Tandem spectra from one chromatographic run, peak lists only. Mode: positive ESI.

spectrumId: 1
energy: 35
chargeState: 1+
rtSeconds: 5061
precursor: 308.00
peaks:
  - {mz: 243.97, i: 0.57}
  - {mz: 268.79, i: 0.71}
  - {mz: 280.90, i: 0.33}
  - {mz: 286.95, i: 1.00}
  - {mz: 289.73, i: 0.41}

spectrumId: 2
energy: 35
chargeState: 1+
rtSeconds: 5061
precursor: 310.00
peaks:
  - {mz: 281.76, i: 1.00}

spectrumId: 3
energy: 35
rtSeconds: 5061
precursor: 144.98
peaks:
  - {mz: 144.46, i: 1.00}
  - {mz: 145.45, i: 0.03}

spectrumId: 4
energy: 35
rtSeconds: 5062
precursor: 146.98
peaks:
  - {mz: 146.49, i: 1.00}

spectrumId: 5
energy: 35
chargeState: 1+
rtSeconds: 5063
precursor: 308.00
peaks:
  - {mz: 266.00, i: 1.00}
  - {mz: 287.23, i: 0.50}
  - {mz: 289.81, i: 0.19}

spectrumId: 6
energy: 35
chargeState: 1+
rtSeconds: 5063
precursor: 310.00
peaks:
  - {mz: 283.01, i: 0.78}
  - {mz: 294.78, i: 0.42}
  - {mz: 300.84, i: 1.00}

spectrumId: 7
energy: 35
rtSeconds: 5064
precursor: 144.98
peaks:
  - {mz: 144.47, i: 1.00}
  - {mz: 145.48, i: 0.03}

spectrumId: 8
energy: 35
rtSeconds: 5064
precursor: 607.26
peaks:
  - {mz: 606.85, i: 1.00}

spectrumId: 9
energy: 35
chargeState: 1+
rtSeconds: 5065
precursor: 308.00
peaks:
  - {mz: 306.00, i: 1.00}

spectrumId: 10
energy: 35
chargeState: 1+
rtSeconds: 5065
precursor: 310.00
peaks:
  - {mz: 221.91, i: 0.06}
  - {mz: 268.31, i: 1.00}

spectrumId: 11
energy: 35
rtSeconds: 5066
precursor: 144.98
peaks:
  - {mz: 144.52, i: 1.00}

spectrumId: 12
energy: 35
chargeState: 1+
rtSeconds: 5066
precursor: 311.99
peaks:
  - {mz: 311.56, i: 1.00}

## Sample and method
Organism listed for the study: Solanum lycopersicum
MS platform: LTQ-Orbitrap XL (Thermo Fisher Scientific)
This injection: ecotype: Micro-Tom; dev stage: stage 2 fruit; organism: Solanum lycopersicum; tissue: fruit; cultivar: Micro-Tom
Data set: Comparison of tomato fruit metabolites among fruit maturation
